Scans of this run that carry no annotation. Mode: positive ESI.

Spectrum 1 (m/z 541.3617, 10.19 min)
313.1814   999
295.1680   384
267.1761   210
314.1851   210
193.1615   198
251.1453   163
207.1181   138
277.1609   103
159.0834   100
249.1678   94

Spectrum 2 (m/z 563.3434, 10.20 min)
353.1732   999
354.1792   256
335.1648   141

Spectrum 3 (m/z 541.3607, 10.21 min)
313.1825   999
295.1707   472
314.1818   230
267.1773   226
207.1194   118
251.1412   118
211.1118   105
193.0893   103
193.1594   97
197.0975   97

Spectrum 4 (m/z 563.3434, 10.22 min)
353.1738   999
354.1764   197
335.1647   106

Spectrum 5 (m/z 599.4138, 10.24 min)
295.1703   999
292.1565   651
313.1837   510
267.1750   406
277.1619   300
293.1572   278
296.1714   254
355.1913   232
337.1805   212
225.1265   132

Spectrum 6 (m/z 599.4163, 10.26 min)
295.1686   999
267.1760   463
277.1606   399
313.1810   249
292.1560   220
296.1742   188
355.1910   186
151.1135   169
249.1656   148
337.1810   145

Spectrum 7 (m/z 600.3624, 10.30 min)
295.1702   999
267.1745   326
277.1596   302
313.1806   298
151.1125   249
355.1906   209
296.1738   195
337.1811   190
249.1651   117
237.1295   101

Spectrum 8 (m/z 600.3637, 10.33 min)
295.1707   999
313.1806   304
277.1595   295
267.1763   289
296.1736   215
355.1908   202
151.1124   190
337.1804   172
237.1283   99
225.1298   93

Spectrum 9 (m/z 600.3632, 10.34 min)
295.1703   999
267.1754   296
313.1801   295
277.1602   276
355.1904   206
296.1743   189
151.1133   187
337.1807   173
249.1638   99
237.1294   88

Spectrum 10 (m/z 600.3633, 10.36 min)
295.1706   999
313.1812   342
267.1756   325
277.1598   325
296.1735   222
355.1907   190
151.1130   186
337.1811   168
249.1664   99
253.1231   99

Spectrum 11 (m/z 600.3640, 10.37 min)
295.1712   999
313.1813   310
267.1762   298
277.1609   284
296.1746   213
355.1917   205
151.1138   181
337.1815   156
249.1661   106
253.1237   78

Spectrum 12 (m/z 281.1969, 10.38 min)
225.1660   999
157.1039   995
223.1494   851
197.1334   794
263.1820   787
209.1327   767
211.1528   765
155.0860   713
207.1172   514
143.0870   507

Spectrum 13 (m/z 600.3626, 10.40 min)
295.1714   999
277.1606   304
267.1768   277
313.1813   275
355.1918   220
296.1741   204
337.1811   179
151.1136   170
249.1665   88
237.1301   82

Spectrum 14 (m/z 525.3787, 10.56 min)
463.3551   999
464.3557   469
481.3643   359
83.0210   219
88.0758   184
441.3712   183
482.3667   175
465.3603   167

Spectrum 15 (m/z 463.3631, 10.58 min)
426.3898   999
223.0583   801
133.1036   778
88.9811   754
408.3726   723
408.4007   723
344.9357   640
159.1207   634
178.1660   598
303.2621   514

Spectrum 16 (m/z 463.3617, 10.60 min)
463.3553   999
426.3831   18
223.0611   17
408.3648   15
135.1182   11
225.0623   11
250.1449   11
149.1344   10
162.1370   9
125.1363   9

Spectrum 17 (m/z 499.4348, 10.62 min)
281.1932   999
441.3707   639
119.0849   452
299.2252   407
299.1984   363
441.4245   338
497.3717   327
439.3548   313
271.2076   287
332.1766   285

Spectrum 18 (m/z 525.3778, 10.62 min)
463.3540   999
464.3585   462
481.3653   285
441.3737   231
88.0759   158
482.3709   136
83.0211   127
465.3598   86
504.3748   48
523.3920   40

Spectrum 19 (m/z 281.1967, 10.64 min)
225.1664   999
157.1030   981
209.1383   801
155.0873   776
197.1327   742
183.1182   665
211.1483   607
263.1825   584
223.1489   528
210.1421   368

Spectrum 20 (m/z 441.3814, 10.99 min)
423.3634   999
175.1516   498
149.1355   404
163.1490   356
161.1322   315
219.2131   300
95.0852   282
123.1199   278
424.3650   258
191.1835   256

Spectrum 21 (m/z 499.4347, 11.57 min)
441.3738   999
497.3820   178
442.3834   131
497.3356   110
423.3679   106
217.1969   101
261.2597   78
439.3625   70
441.4276   57
190.1636   56

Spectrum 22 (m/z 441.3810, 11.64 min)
235.1707   999
236.1724   149
189.1629   143
423.3597   102
217.1987   71
397.3464   59
147.1188   53
133.1020   51
163.1505   49
439.3665   47

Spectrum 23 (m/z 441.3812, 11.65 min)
235.1705   999
236.1730   139
189.1644   133
191.1815   62
423.3606   61
217.1952   54
149.1324   51
119.0857   50
95.0866   47
109.0999   47

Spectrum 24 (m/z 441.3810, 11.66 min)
235.1706   999
236.1730   114
189.1639   104
423.3628   91
191.1789   81
149.1349   74
217.1988   58
123.1157   56
121.1042   55
161.1330   49

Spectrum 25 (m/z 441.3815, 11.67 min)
235.1703   999
236.1717   149
423.3562   103
235.1998   93
439.3834   86
109.0998   75
137.1342   75
439.3592   72
149.1360   63
189.1663   49

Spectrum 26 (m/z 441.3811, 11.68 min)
235.1716   999
189.1641   192
439.3631   146
439.3954   113
423.3582   111
236.1731   110
205.1936   90
133.1024   80
217.1982   75
147.1173   75

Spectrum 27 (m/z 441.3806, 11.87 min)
423.3629   999
424.3662   382
439.3597   349
189.1650   254
269.2266   242
405.3507   217
203.1819   213
135.1153   198
121.1014   193
191.1813   170

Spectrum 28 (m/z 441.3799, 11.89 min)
423.3607   999
424.3633   237
439.3582   201
123.1170   188
203.1797   169
121.1003   152
405.3505   152
235.1778   140
229.1955   135
163.1473   116

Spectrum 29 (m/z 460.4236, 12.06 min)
425.3782   999
191.1808   356
426.3806   301
443.3903   261
255.1237   175
247.2067   164
109.1010   133
203.1790   120
229.1995   106
181.0511   101

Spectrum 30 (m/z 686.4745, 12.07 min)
445.1864   999
501.2474   483
279.1240   437
557.3107   260
446.1860   259
502.2501   131
335.1864   104
219.1748   89
558.3080   84
149.0614   64

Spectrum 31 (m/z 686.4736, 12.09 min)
445.1846   999
501.2455   513
279.1248   303
557.3080   244
446.1898   225
502.2487   138
219.1784   92
335.1859   79
558.3140   57
447.1888   51

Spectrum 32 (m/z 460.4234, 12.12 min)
425.3770   999
426.3803   380
191.1806   335
443.3863   307
247.2066   187
203.1811   140
229.1955   126
259.2069   120
444.3907   113
109.1011   96

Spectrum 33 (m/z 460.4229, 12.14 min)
425.3779   999
191.1814   341
426.3810   312
443.3878   271
247.2070   196
203.1810   130
229.1965   126
259.2075   116
407.3682   110
217.1973   96

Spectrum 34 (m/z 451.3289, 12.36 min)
285.2232   999
267.2118   640
149.0983   362
121.0999   273
159.1175   215
201.1667   214
227.1831   186
286.2248   179
257.2273   165
189.1649   160

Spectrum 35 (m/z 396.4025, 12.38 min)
338.3439   999
321.3169   217
339.3445   136
303.3033   63
111.1169   44
128.1072   42
114.0910   42

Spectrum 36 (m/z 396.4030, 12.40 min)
338.3427   999
321.3156   162
339.3484   130
303.3037   41

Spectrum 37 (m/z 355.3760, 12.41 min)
338.3429   999
339.3451   290
321.3154   251
303.3047   104
97.1006   57
322.3188   56
111.1164   45
135.1169   41

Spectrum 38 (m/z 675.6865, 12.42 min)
338.3431   999
339.3458   281
321.3156   141
303.3046   47

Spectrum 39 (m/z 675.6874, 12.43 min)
338.3433   999
339.3456   225
321.3160   114

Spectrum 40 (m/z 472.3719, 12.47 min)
283.1913   999
153.0564   815
171.0672   642
284.1947   144
455.3347   99
154.0592   80

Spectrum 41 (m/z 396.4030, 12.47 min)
338.3427   999
321.3164   159
339.3442   138
303.3076   58

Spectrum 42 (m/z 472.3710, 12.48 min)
283.1917   999
153.0557   754
171.0668   601
284.1965   153
455.3344   127
395.3141   63
154.0587   62
172.0693   53
325.2026   48
343.2104   40

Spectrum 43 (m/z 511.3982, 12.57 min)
511.3934   999
509.3740   490
493.3504   255
425.3030   235
313.1713   231
337.2672   175
97.1019   173
102.0570   160
78.9447   154
229.1405   150

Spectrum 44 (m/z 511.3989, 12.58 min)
511.4064   999
102.0569   286
103.0588   261
159.1249   250
207.1017   208
253.1095   204
425.3035   172
105.0448   154
324.2222   154
509.4003   154

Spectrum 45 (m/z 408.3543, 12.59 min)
167.0719   999
149.0614   333
335.2595   207
107.0491   148
168.0753   120
223.1342   75
336.2613   69
167.0993   57
191.1794   44

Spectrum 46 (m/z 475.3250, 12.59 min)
475.3191   999
473.3047   134
413.3037   35
457.3673   31
414.3035   22
88.0752   14
309.2158   10
171.0675   10
458.3665   10
225.1882   10

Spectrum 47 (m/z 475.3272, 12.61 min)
473.3025   999
457.3676   258
413.3043   167
172.0689   64
414.3086   55
458.3643   53
148.1240   52
245.2326   47
171.0663   46
190.0845   43

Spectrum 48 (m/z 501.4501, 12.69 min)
425.3778   999
191.1801   226
426.3751   173
423.3566   166
109.1011   121
407.3586   112
408.3708   83
217.1940   83
499.3878   81
247.2109   78

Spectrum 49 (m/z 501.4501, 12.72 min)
425.3806   999
426.3822   226
443.3885   184
407.3619   150
177.1645   140
191.1789   109
285.2629   87
217.1949   72
135.1156   71
231.2090   63

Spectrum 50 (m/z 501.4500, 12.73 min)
425.3776   999
407.3703   197
191.1815   162
426.3879   109
231.2099   83
247.2082   70
443.3897   68
123.1165   66
111.1174   54
408.3902   52

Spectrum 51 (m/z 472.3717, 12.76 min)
171.0673   999
153.0564   230
283.1920   188
395.3175   96
172.0701   79
155.0718   67
285.2063   61
173.0842   44

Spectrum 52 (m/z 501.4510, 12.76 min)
425.3794   999
407.3696   265
191.1799   232
231.2091   136
426.3807   135
121.1037   98
159.1190   95
285.2549   90
177.1649   87
127.1133   65

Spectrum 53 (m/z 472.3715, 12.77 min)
171.0678   999
153.0564   223
283.1926   185
172.0717   122
395.3131   86

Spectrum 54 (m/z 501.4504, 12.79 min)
425.3759   999
426.3851   224
407.3611   149
191.1826   90
121.1022   89
95.0840   86
161.1298   79
443.3837   73
285.2603   70
441.3767   58

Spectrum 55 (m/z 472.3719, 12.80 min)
171.0673   999
153.0564   202
283.1926   189
172.0712   127
395.3174   76

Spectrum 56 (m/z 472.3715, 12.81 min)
171.0673   999
283.1934   225
153.0565   219
395.3169   113
172.0704   98

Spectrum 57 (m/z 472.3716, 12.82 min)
171.0671   999
153.0562   229
283.1927   207
395.3157   100
172.0709   80

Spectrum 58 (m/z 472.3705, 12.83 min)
171.0671   999
153.0564   235
283.1919   208
395.3181   135
172.0711   96
284.1949   49

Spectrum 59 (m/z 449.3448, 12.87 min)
391.2805   999
107.0510   196
109.1032   162
297.2768   162
290.9300   158
213.1648   150
315.1876   143
374.9329   138
447.2666   136
175.1491   133

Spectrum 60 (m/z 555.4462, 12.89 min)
254.1408   999
236.1298   190
255.1438   167
366.2651   68

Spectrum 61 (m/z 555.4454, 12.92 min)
254.1410   999
236.1295   190
255.1436   137
366.2655   76
252.1248   56

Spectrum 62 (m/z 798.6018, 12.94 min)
149.0254   999
391.2864   937
167.0358   427
279.1613   323
113.1331   288
392.2888   253
261.1508   123
150.0283   93
280.1643   58

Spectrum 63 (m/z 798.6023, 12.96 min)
391.2870   999
149.0256   879
167.0362   362
279.1619   274
113.1332   230
392.2895   224
261.1506   107
150.0280   74
280.1646   48

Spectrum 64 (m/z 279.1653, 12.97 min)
149.0242   999
233.1318   106
150.0276   86
167.0345   86

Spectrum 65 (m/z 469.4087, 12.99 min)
228.1251   999
210.1149   967
340.2490   230
322.2386   198
452.3739   195
287.2376   180
269.2275   177
229.1279   137
211.1170   119
113.1327   73

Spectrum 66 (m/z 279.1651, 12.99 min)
149.0239   999
150.0289   106
167.0355   106
233.1339   100
191.0871   47

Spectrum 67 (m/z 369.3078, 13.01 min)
127.0401   999
145.0503   226
99.0437   174
128.0430   70
113.1332   40

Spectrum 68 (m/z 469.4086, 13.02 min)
210.1145   999
228.1254   953
287.2381   202
340.2489   189
322.2399   171
269.2271   144
452.3723   142
211.1180   134
229.1293   129
182.1184   69

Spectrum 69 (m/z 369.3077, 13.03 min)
127.0398   999
145.0507   266
99.0439   179
128.0429   90
257.1768   58

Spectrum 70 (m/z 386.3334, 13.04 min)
127.0398   999
145.0506   405
257.1757   162
99.0438   120
369.3004   87
128.0431   81
113.1317   54

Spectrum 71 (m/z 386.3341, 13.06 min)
127.0399   999
145.0508   450
257.1758   214
99.0440   112
369.2996   100
128.0433   80
113.1326   46
239.1649   41
258.1798   40

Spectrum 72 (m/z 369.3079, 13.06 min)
127.0398   999
145.0509   257
99.0436   178
128.0432   98

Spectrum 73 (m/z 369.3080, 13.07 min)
127.0397   999
145.0509   275
99.0441   192
128.0428   83
257.1740   56

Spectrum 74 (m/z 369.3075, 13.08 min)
127.0395   999
145.0500   278
99.0435   195
128.0428   63
257.1735   55
113.1327   43

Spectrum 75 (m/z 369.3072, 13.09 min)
127.0394   999
145.0501   261
99.0435   170
128.0425   62
257.1754   60

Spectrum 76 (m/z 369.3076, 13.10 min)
127.0396   999
145.0496   288
99.0428   155
128.0442   57
257.1770   51

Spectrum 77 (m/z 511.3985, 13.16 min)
511.3995   999
285.2216   372
509.3557   354
101.0575   308
147.1216   273
257.2280   247
435.3337   227
173.1493   214
131.0629   212
267.2089   206

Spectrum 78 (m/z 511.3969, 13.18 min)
511.3972   999
285.2243   395
88.0750   382
135.1150   353
509.3551   347
121.1050   286
151.0967   280
139.1141   267
495.2917   240
279.1778   198

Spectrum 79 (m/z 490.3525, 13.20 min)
473.3195   999
474.3243   337
453.3716   152
417.2577   134
454.3772   81
435.3630   68
475.3257   56

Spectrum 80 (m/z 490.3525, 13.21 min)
473.3191   999
474.3227   295
417.2563   107
453.3735   92
454.3747   47

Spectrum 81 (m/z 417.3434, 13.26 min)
417.3386   999
399.3260   644
191.1829   282
217.1995   197
207.1794   168
400.3293   162
149.1323   149
161.1340   139
205.1967   117
229.1969   117

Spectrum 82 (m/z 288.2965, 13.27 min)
271.2643   999
272.2691   340
220.9359   136
117.0946   124
271.3061   79
123.1169   65
91.0597   58
95.0858   57
155.1133   49
113.0610   47

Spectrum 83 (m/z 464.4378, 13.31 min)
447.4041   999
195.1246   329
448.4099   263
133.0867   164
89.0593   115
449.4116   70

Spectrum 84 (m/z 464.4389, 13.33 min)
447.4049   999
195.1239   310
448.4095   203
133.0878   145
89.0596   118
177.1113   81
196.1304   59
449.4090   49

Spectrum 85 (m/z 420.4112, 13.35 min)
403.3793   999
151.0976   956
89.0595   367
404.3822   319
133.0863   195
405.3819   66
107.0703   64
152.1008   58
341.3443   51

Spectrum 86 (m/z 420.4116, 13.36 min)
403.3786   999
151.0974   812
404.3806   335
89.0592   311
133.0862   199
152.1002   67

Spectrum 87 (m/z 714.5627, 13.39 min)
534.4885   999
696.5410   851
262.2542   787
516.4756   484
697.5457   337
535.4902   314
517.4763   206
518.4894   127
233.2300   111
263.2583   103

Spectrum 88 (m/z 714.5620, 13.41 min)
534.4885   999
696.5403   699
262.2540   641
516.4769   445
535.4884   333
697.5431   302
517.4798   178
272.2588   113
263.2572   113
504.4832   92

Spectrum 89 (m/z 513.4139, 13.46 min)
513.4062   999
511.3882   463
439.3534   354
229.1117   337
81.0675   302
119.0907   276
147.1215   265
163.1439   265
257.0996   256
194.9078   213

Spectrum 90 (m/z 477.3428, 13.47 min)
475.3168   999
309.2237   144
240.1190   113
173.1281   91
334.2469   81
475.2414   81
222.1149   75
79.0558   68
203.9637   67

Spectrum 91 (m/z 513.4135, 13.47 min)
257.1052   999
511.3877   855
88.0830   654
467.3224   597
201.0403   592
163.1466   546
287.2371   479
146.0850   433
107.0837   396
126.0587   381

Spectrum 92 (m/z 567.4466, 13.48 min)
266.1402   999
248.1297   733
378.2643   348
267.1437   193
249.1325   93
379.2667   83
202.1231   81
220.1324   46

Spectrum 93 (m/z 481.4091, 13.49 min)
222.1137   999
240.1242   637
334.2375   179
464.3712   162
352.2475   130
223.1168   111
241.1281   79
194.1173   62
113.1332   55
465.3779   49

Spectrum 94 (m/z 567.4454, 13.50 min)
266.1402   999
248.1292   935
378.2643   440
249.1329   173
267.1441   154
379.2658   133
220.1355   56
202.1241   55

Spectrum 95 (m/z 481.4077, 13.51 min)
222.1128   999
240.1249   600
334.2374   191
352.2484   177
464.3707   167
223.1153   162
423.3635   141
241.1282   88
194.1191   74
465.3754   71

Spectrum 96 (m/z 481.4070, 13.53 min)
222.1144   999
240.1257   596
352.2489   168
423.3633   166
223.1175   145
464.3706   140
334.2379   133
465.3747   105
241.1266   95
194.1200   66

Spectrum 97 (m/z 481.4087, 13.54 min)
222.1146   999
240.1247   576
334.2395   217
423.3631   207
464.3745   197
352.2488   143
223.1163   132
241.1300   97
194.1198   89
465.3780   78

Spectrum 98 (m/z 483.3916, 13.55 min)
222.1149   999
240.1255   502
423.3634   395
223.1187   188
465.3761   163
334.2392   161
352.2494   119
424.3683   93
191.1810   92
405.3521   91

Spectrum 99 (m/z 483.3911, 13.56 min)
222.1147   999
240.1254   606
423.3632   389
465.3745   187
223.1187   182
464.3737   181
334.2386   158
241.1281   127
352.2480   120
424.3665   109

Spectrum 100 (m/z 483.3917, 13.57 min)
222.1142   999
240.1260   559
423.3624   443
223.1190   195
465.3754   178
334.2373   169
352.2513   164
464.3691   163
405.3527   121
161.1335   116

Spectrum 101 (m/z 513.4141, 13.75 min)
511.3941   999
133.0977   312
161.1334   279
95.0904   254
83.0557   234
122.1345   234
121.1020   209
167.0672   195
455.3499   193
269.2258   190

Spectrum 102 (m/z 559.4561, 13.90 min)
483.3825   999
295.1774   519
175.1491   477
267.1721   422
498.3813   376
407.3689   359
497.3875   333
183.1010   327
408.3632   321
133.0988   279

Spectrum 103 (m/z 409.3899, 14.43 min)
191.1805   999
149.1350   444
219.2132   427
163.1488   404
205.1970   371
109.1005   327
135.1167   265
217.1958   245
189.1656   232
95.0850   211

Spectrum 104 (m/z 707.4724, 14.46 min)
707.4650   999
409.3781   369
217.1979   317
203.1820   245
149.1326   240
189.1706   186
373.1060   180
123.1147   170
80.9505   162
135.1192   154

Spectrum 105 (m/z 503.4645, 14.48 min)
489.4129   999
425.3819   926
88.0750   482
441.2919   362
424.3650   358
145.1033   314
441.3607   295
463.3529   249
191.1794   241
407.3667   241

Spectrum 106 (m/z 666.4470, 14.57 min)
295.1704   999
313.1812   915
151.1129   473
267.1763   290
296.1736   188
314.1828   178
277.1593   161
463.2828   101
95.0499   71
253.1259   67

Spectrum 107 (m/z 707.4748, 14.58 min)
707.4709   999
409.3903   266
80.9473   224
205.1968   213
191.1800   186
88.0728   178
123.1185   171
81.0688   144
149.0973   112
175.1523   112

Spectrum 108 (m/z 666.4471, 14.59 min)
313.1819   999
295.1705   997
151.1139   457
267.1762   247
277.1600   208
296.1754   206
314.1852   204
294.1417   127
463.2874   102
95.0496   74

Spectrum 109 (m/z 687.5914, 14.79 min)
325.1655   999
269.1041   899
251.0949   708
609.4349   171
311.1138   169
270.1070   156
437.2897   152
409.3790   134
326.1671   128
497.3152   102

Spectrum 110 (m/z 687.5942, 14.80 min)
251.0950   999
325.1669   983
269.1041   931
311.1134   298
497.3089   194
252.0964   179
326.1704   179
437.2916   172
270.1079   141
610.4482   116

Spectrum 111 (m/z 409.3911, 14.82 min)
191.1820   999
149.1346   496
163.1505   423
219.2150   374
205.1973   318
217.1974   308
109.1012   251
135.1187   203
95.0849   159
203.1799   153

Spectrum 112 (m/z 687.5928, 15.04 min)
308.1509   999
251.0966   939
309.1530   579
409.3853   568
310.1517   546
221.1571   395
325.1705   336
191.1825   313
269.1057   300
313.1359   263

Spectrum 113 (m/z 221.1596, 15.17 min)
133.0647   999
203.1447   696
147.0817   578
175.1497   513
105.0699   443
221.1605   301
135.1203   229
119.0865   216
119.0481   186
137.0615   172

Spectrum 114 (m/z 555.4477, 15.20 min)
372.1075   999
497.3889   637
356.0746   603
357.0732   562
373.1010   525
371.0997   462
300.0576   410
223.0650   368
355.0673   368
299.0787   336

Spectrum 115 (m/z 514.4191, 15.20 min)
255.1248   999
181.0509   630
199.0626   260
256.1284   167
367.2487   95
182.0540   73
497.3845   67
109.0655   62
311.1851   48

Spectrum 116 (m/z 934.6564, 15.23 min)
749.4252   999
693.3638   673
527.3044   636
750.4297   429
637.3005   358
471.2393   320
805.4895   286
694.3686   262
581.2419   185
259.1698   179

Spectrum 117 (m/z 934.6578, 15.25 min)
749.4265   999
693.3651   671
527.3011   553
750.4297   473
637.3021   393
805.4886   295
694.3674   277
471.2391   259
528.3030   177
581.2384   174

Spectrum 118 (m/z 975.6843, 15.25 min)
205.1264   999
609.3626   561
159.1181   434
277.1473   434
95.0481   401
97.0646   299
515.2479   287
107.0489   282
121.1045   282
271.1249   282

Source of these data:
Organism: Euphorbia myrsinites
Acquired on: Maxis II q-TOF
Preparation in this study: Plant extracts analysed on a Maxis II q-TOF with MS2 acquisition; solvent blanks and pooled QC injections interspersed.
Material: stem
Title: Various plant parts
